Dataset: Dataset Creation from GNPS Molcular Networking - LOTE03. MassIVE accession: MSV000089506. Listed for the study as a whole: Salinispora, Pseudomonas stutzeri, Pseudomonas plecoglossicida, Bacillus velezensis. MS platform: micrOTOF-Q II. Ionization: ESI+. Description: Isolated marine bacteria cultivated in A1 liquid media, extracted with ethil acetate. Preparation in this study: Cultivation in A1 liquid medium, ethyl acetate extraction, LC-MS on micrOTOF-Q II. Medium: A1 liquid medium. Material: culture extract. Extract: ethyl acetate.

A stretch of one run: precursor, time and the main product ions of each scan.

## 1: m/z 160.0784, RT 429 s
145.048 1681
144.044 1218
143.068 1765
130.081 2227
119.064 3110
118.066 10000
117.965 924
117.898 840
117.048 1807
116.047 4707
104.049 1597
103.061 1681
102.037 1261
100.103 1765
92.048 1555
91.052 4202
90.046 1932
59.960 1891

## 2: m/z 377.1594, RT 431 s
377.159 10000
347.140 163
346.133 905
345.131 5703
317.132 132
216.089 389
120.076 423
118.063 196

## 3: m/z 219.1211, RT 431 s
151.079 240
150.078 2595
146.099 494
130.062 310
128.056 533
123.066 465
121.082 1074
120.079 10000
118.061 278
117.054 414
115.050 235
113.032 849
109.044 348
108.044 902
104.053 625
103.050 5981
102.044 340
91.047 802

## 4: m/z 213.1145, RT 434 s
195.096 588
167.069 356
142.063 223
141.058 454
140.049 1686
116.053 1180
115.052 10000
113.035 273

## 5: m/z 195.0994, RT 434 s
153.130 773
140.050 1031
139.026 756
124.081 825
122.059 670
121.040 825
119.066 962
117.044 4553
116.083 687
115.051 10000
114.048 704
112.093 756
112.027 653
109.092 653
108.038 739
97.074 825
96.070 636
95.006 773

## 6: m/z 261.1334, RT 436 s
170.074 371
131.049 239
126.041 255
121.080 1119
120.078 10000
115.053 205
114.054 1434
105.066 227
104.054 510
103.051 4800
98.042 602
97.036 226
91.048 483
86.053 210

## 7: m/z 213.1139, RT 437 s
195.097 580
167.068 420
142.065 240
141.056 423
140.048 1729
116.053 1190
115.052 10000
113.036 402

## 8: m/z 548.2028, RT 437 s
530.263 3835
426.094 1644
356.071 1863
346.152 1616
334.043 1781
333.056 3945
315.044 2520
290.134 2083
289.108 2329
288.094 6631
287.115 2109
286.109 3479
284.103 2549
283.098 4795
261.117 10000
130.064 2766
120.081 3562
91.048 2274

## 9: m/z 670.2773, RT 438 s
583.213 5054
564.103 2849
413.175 3064
412.163 4409
411.186 3818
409.173 5645
408.067 3010
407.139 2688
397.149 3872
321.125 2795
317.075 3926
281.089 2634
280.107 4141
262.122 2742
261.119 10000
257.051 2795
143.052 2419
120.083 2419

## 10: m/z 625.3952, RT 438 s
625.397 10000
623.390 180
499.300 533
498.297 1420
467.246 185
452.263 107
451.257 323
444.240 156
440.264 112
435.226 119
433.249 183
368.189 108
366.146 157
340.188 112
295.133 121
114.092 108
110.090 123
96.074 181

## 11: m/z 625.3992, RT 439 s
625.397 10000
623.380 113
500.303 133
499.297 529
498.293 1484
468.252 88
467.254 130
452.274 87
451.256 176
444.247 118
440.248 132
431.237 91
417.209 118
366.153 89
325.155 98
114.089 247
110.091 181
100.109 217

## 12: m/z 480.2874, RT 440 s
480.285 4612
478.205 1053
464.169 789
429.100 820
372.119 805
298.064 898
267.111 743
262.119 898
261.125 10000
132.042 1486
121.067 1207
120.078 1068
114.049 1053
107.072 759
105.061 759
103.048 836
96.075 959
91.053 883

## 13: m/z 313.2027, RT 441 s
311.154 282
309.158 220
301.141 210
283.108 913
146.114 1256
134.094 203
130.065 255
122.088 313
110.094 217
108.078 523
107.071 409
105.062 208
103.044 221
101.111 704
100.107 10000
96.075 501
94.061 524

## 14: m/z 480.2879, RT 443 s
478.146 1596
462.253 1456
431.122 1485
429.206 1400
339.127 1849
312.090 1792
297.093 2100
290.196 1344
275.081 1932
273.102 1876
270.063 1260
262.135 1988
261.115 10000
159.089 1428
136.060 1681
122.060 1512
120.078 3137
109.070 1849

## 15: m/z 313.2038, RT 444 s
283.105 500
147.123 248
146.119 2461
134.091 290
132.075 258
122.090 432
116.048 277
108.077 504
107.069 447
101.109 883
100.108 10000
94.058 373

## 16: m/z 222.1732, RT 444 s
163.122 1482
147.080 2096
133.077 4651
129.052 1602
123.089 2419
122.082 10000
121.074 9150
115.054 2573
108.069 3118
107.057 2590
106.056 3066
105.048 2113
104.043 2079
103.053 2759
95.052 2163
94.059 3049
93.053 3374
91.047 4055

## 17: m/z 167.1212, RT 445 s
149.107 6699
137.105 10000
136.098 1381
134.075 3276
122.084 2133
121.075 7510
120.068 1426
119.062 1381
109.074 4253
108.072 3467
107.063 3198
106.068 2133
105.046 1268
104.038 1459
95.054 3682
94.059 3030
93.049 2491
92.043 2491

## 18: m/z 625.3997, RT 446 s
625.397 10000
500.298 88
499.299 596
498.297 1489
480.290 92
468.246 95
467.255 147
449.249 96
441.264 118
440.249 167
431.238 116
417.226 83
359.183 82
353.187 83
114.089 222
110.094 142
100.107 181
96.076 86

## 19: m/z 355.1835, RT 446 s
353.157 1370
338.161 889
337.122 2534
320.172 889
320.068 708
319.160 8401
310.184 2565
309.181 10000
307.166 732
307.094 819
291.098 1125
282.066 661
263.101 685
110.064 803
104.048 551
98.054 591
97.030 1079
96.041 622

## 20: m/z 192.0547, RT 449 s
162.051 1458
146.058 552
145.040 718
132.041 1312
129.044 642
123.090 463
120.041 2141
117.054 2051
116.047 10000
115.048 808
110.051 490
107.059 656
105.041 850
104.047 1824
94.059 815
92.046 1520
90.035 1050
89.031 6685

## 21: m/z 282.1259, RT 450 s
280.105 10000
267.107 856
266.064 764
265.148 364
265.070 785
264.090 1113
263.089 1138
262.095 1102
254.136 482
154.079 395
149.065 272
134.062 287
130.063 1067
126.092 400
117.055 487
115.036 251
104.043 292
103.058 421

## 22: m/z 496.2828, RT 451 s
494.195 961
480.173 784
464.137 731
400.185 1233
337.141 804
335.128 763
302.118 898
301.130 1746
300.133 10000
288.112 1243
287.103 1160
286.098 1787
284.088 1578
283.101 1964
282.123 4441
135.052 1055
130.049 825
108.054 815

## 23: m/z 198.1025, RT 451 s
130.077 1458
129.043 1110
123.081 1696
121.079 919
118.063 1981
117.057 4944
115.042 1981
110.052 1030
108.062 840
104.043 7178
103.051 10000
102.045 1094
98.060 1046
93.049 935
92.062 935
91.048 1426
90.033 1030
89.033 1696

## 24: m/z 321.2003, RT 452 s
307.149 273
304.137 272
293.129 254
276.110 245
264.106 233
160.073 537
159.064 282
158.057 865
147.124 233
146.119 1576
132.077 263
131.071 326
130.064 1429
115.052 396
108.081 529
101.110 592
100.107 10000
91.047 565

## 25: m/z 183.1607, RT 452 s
152.111 1510
140.049 2642
139.046 1774
132.055 1849
130.064 1962
124.072 1736
122.094 1925
117.059 1547
116.059 2264
115.051 10000
114.041 3057
113.956 3132
113.036 5132
110.065 1925
110.001 1510
108.106 2340
103.044 5625
102.041 1736

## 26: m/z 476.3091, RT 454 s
476.305 1124
461.280 531
460.280 2015
459.283 10000
442.133 430
415.242 1017
371.232 1389
353.214 670
327.196 720
309.200 1005
300.126 1099
296.086 417
284.095 758
283.165 493
265.092 430
133.072 626
131.077 726
98.065 505

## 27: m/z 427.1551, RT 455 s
425.160 985
410.143 696
407.159 657
364.199 557
337.069 657
335.091 507
334.086 487
317.162 517
296.086 517
293.108 895
276.139 597
266.105 816
265.098 10000
247.097 1950
135.057 826
122.054 975
114.107 895
100.109 1661

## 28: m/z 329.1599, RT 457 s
329.161 10000
327.157 447
312.143 225
311.130 365
285.133 209
284.135 2292
263.126 196
153.073 420
152.074 398
138.069 202
134.061 258
124.078 302
123.063 205
119.058 1036
110.060 213
104.041 222
100.105 311
94.058 432

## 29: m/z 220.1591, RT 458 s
136.087 1262
135.089 10000
134.054 275
133.062 257
125.070 737
121.061 365
120.065 396
115.044 320
108.064 302
107.059 4358
105.042 466
98.056 810
95.062 525
94.052 212
93.047 490
92.053 400

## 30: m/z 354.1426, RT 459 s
354.139 8330
352.152 5933
351.988 2368
337.162 6714
335.101 7798
319.151 4346
310.152 10000
309.186 4875
301.095 2229
293.120 6240
292.134 7881
281.135 4485
279.120 2759
275.113 4346
270.080 2312
267.098 2507
264.110 2869
121.054 2646
